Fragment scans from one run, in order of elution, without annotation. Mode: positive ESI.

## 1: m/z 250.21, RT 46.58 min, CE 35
strong (>30%): 173.03
medium (5-30%): 100.92 114.95 117.10 174.10 174.96
weak (<5%): 230.87

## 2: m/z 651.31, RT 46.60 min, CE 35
strong (>30%): 494.11 619.20
medium (5-30%): 436.18 462.08 479.93 495.11 601.17 615.08 620.24
weak (<5%): 337.23 437.23 463.09 480.92 559.17 575.22 583.21 591.18 602.18 633.15

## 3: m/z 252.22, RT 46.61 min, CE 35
strong (>30%): 207.02
medium (5-30%): 208.03
weak (<5%): 174.93

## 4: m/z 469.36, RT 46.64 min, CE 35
strong (>30%): 235.13 309.12 345.29 451.16 453.17 453.81
medium (5-30%): 203.07 259.25 291.21 297.21 329.37 337.24 349.13 353.04 361.84 372.61 380.73 382.48 387.38 390.54 412.23 424.06 425.28 426.39 427.90 431.39 432.59 435.34 436.31 437.82 439.24 440.12 449.94 452.16 454.44 459.93

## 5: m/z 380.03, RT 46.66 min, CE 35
strong (>30%): 311.01 311.98
medium (5-30%): 309.96 313.09 358.32
weak (<5%): 359.06

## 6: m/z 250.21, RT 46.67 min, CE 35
strong (>30%): 173.02
medium (5-30%): 101.12 114.96 117.03 174.05 175.01 230.95
weak (<5%): 116.15

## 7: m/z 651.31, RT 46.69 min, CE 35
strong (>30%): 494.10 619.21 620.16
medium (5-30%): 436.24 462.03 480.03 495.14 601.12 615.17 633.13
weak (<5%): 337.26 437.21 463.12 481.00 559.17 575.19 583.13 591.19 602.29 616.28

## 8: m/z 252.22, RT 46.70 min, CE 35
strong (>30%): 207.02
medium (5-30%): 208.16
weak (<5%): 174.03 175.11

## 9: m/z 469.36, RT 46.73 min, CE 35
strong (>30%): 235.27 309.17
medium (5-30%): 203.18 237.09 259.24 291.11 297.31 328.95 345.12 352.81 382.49 421.80 422.99 424.01 425.18 426.35 430.76 433.10 436.23 440.18 450.85 451.99 453.08 454.03 458.97
weak (<5%): 187.26 296.52 324.22 337.22 409.27 427.42 434.92 437.16 439.25 443.36 447.73

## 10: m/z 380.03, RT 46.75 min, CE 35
strong (>30%): 310.94 311.92
medium (5-30%): 309.98 312.93

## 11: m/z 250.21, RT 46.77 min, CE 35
strong (>30%): 114.99 173.03
medium (5-30%): 100.99 116.99 174.05 175.09
weak (<5%): 115.99 230.94

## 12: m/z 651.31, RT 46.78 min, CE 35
strong (>30%): 494.17 619.18 620.28
medium (5-30%): 436.16 462.12 480.03 495.18 601.22 615.12
weak (<5%): 337.29 437.29 463.18 527.25 559.35 575.17 583.22 591.16 602.22 616.03 632.37 633.24

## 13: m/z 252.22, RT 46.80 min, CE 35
strong (>30%): 207.10
medium (5-30%): 208.12
weak (<5%): 174.18 175.18

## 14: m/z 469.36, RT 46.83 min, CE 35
strong (>30%): 235.31 297.06 309.17 421.43 425.21 427.05 439.09 450.22 451.29 453.11 455.19 458.97
medium (5-30%): 258.96 291.08 327.37 349.18 356.45 364.07 380.12 380.91 382.02 384.09 387.27 408.00 412.57 417.32 423.13 428.87 433.11 435.78 436.80 441.36 452.15 454.19 459.96 460.84

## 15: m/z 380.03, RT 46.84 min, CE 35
strong (>30%): 311.01 311.99
medium (5-30%): 310.01 313.04

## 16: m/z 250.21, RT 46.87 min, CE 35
strong (>30%): 173.03
medium (5-30%): 100.96 114.94 117.14 174.07 174.97
weak (<5%): 116.26 231.05

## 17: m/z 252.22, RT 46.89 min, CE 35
strong (>30%): 207.09
medium (5-30%): 208.17
weak (<5%): 175.22

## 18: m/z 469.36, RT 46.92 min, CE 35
strong (>30%): 235.20 450.12 451.17 452.17
medium (5-30%): 156.23 191.25 207.26 233.22 297.08 309.23 314.63 334.22 337.05 377.80 379.90 381.00 382.01 393.20 408.28 413.10 414.24 421.41 423.13 425.04 426.05 426.93 428.01 429.32 432.97 436.99 439.39 440.10 449.16 453.24 453.91 458.88

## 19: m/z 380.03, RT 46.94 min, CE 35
strong (>30%): 311.01 311.96
medium (5-30%): 309.95 313.06

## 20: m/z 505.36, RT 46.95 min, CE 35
strong (>30%): 271.30 459.15 486.26
medium (5-30%): 203.35 215.12 256.09 324.09 341.09 343.17 371.25 390.45 407.75 414.28 416.14 418.37 422.56 424.28 435.92 438.08 444.67 445.95 447.25 458.11 460.10 461.04 462.90 468.21 469.36 473.23 480.79 485.08 487.34 488.26 489.12 494.59 495.23

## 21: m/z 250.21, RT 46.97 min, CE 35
strong (>30%): 114.98 173.02
medium (5-30%): 100.99 117.08 174.03 174.97 231.04
weak (<5%): 116.14

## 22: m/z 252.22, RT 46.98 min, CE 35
strong (>30%): 207.10
medium (5-30%): 208.09
weak (<5%): 174.47 175.20

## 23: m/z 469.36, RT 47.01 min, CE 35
strong (>30%): 156.12 235.28 297.16 380.02 381.01 416.43 425.14 427.15 450.20 451.24 452.29 454.27
medium (5-30%): 233.34 237.10 299.26 336.24 373.30 381.97 384.30 394.08 403.43 412.94 422.36 423.34 424.16 429.10 432.98 439.13 441.31 443.33 444.35 445.30 449.27 453.28 459.46 460.41

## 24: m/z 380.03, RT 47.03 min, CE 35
strong (>30%): 310.94 311.95
medium (5-30%): 309.96 312.92

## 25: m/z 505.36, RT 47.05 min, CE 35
strong (>30%): 271.24 459.17 487.17
medium (5-30%): 215.26 256.16 286.08 299.22 312.26 329.27 340.96 342.99 374.68 410.16 415.83 417.44 425.26 437.59 441.80 451.28 454.96 460.24 461.13 462.28 464.90 466.45 469.10 470.24 474.35 481.67 484.95 486.08 488.16 489.27 495.21 496.07 498.31

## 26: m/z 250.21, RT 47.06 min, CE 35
strong (>30%): 114.95 172.96
medium (5-30%): 101.00 117.01 174.08 174.97 230.98
weak (<5%): 116.19 133.01

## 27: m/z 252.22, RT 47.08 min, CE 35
strong (>30%): 207.11
medium (5-30%): 208.12
weak (<5%): 174.22 175.07 235.05

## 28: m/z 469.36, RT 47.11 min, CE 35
strong (>30%): 235.32 297.09 422.20 425.09 450.32 451.24 452.32
medium (5-30%): 233.25 237.06 301.20 329.21 334.25 337.17 349.07 369.01 379.97 381.04 381.83 389.25 398.83 411.54 415.34 423.20 426.20 427.30 428.37 429.13 432.13 442.49 446.18 449.53 453.13 454.32 455.19 459.11 460.83

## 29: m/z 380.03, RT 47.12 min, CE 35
strong (>30%): 311.03 311.97
medium (5-30%): 309.97 313.04

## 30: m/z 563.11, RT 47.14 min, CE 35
strong (>30%): 315.12
medium (5-30%): 316.05
weak (<5%): 300.06 474.54 475.35

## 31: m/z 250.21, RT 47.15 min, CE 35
strong (>30%): 114.97 173.03
medium (5-30%): 101.03 116.87 174.06 174.95 230.94

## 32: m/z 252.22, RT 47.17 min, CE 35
strong (>30%): 207.07
medium (5-30%): 208.11
weak (<5%): 175.08 211.03

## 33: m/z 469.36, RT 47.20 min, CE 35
strong (>30%): 235.24 451.18 452.22
medium (5-30%): 233.29 297.13 311.38 323.03 337.03 379.38 380.05 381.56 382.76 402.00 406.97 413.24 415.50 420.61 421.81 423.01 424.04 425.01 426.83 427.97 433.14 434.26 437.55 440.27 445.39 446.19 449.57 450.26 453.09 454.22 455.12 459.46 460.19

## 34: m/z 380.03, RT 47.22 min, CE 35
strong (>30%): 310.96 311.94
medium (5-30%): 310.01 312.94

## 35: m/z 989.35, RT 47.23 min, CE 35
strong (>30%): 337.23 355.06 421.22 439.06 456.96 469.02 486.98 761.07 767.06 779.24 809.21 955.22 969.71 971.38
medium (5-30%): 323.25 325.19 375.11 393.14 403.12 437.10 451.10 455.00 673.20 731.21 743.29 791.20 796.99 808.47 826.86 925.04 926.01 943.24 957.18 958.11 970.59 972.22

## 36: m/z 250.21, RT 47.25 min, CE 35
strong (>30%): 114.97 172.99
medium (5-30%): 100.99 117.00 174.02 174.95 230.94
weak (<5%): 115.99 132.87

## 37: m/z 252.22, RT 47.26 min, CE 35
strong (>30%): 207.11
medium (5-30%): 208.16
weak (<5%): 173.14 175.06 235.05

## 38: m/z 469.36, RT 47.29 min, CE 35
strong (>30%): 235.29 421.76 425.10 450.28 451.12 452.11
medium (5-30%): 187.01 232.94 297.15 322.93 337.04 348.94 365.31 381.12 382.12 408.97 413.16 419.22 422.69 424.20 426.15 427.10 428.12 431.38 433.19 434.07 438.25 440.20 442.40 444.92 453.43 454.33 456.27 458.35 459.04 459.90

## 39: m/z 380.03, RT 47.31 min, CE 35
strong (>30%): 311.02 311.96
medium (5-30%): 310.06 312.99

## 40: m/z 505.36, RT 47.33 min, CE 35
strong (>30%): 271.14 459.08 487.22
medium (5-30%): 221.20 343.05 360.35 416.16 417.08 418.02 419.36 438.11 444.25 445.10 460.32 461.17 462.12 464.07 469.07 472.04 475.10 481.08 486.39 488.30 489.14 495.54 496.24
weak (<5%): 309.00 312.29 323.94 327.34 381.22 382.16 415.35 478.18 479.50 490.22

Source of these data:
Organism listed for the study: Lotus japonicus
Mass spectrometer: LTQ-FT (Thermo Fisher Scientific)
This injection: organism: Lotus japonicus; tissue: stem; ecotype: MG-20
Project: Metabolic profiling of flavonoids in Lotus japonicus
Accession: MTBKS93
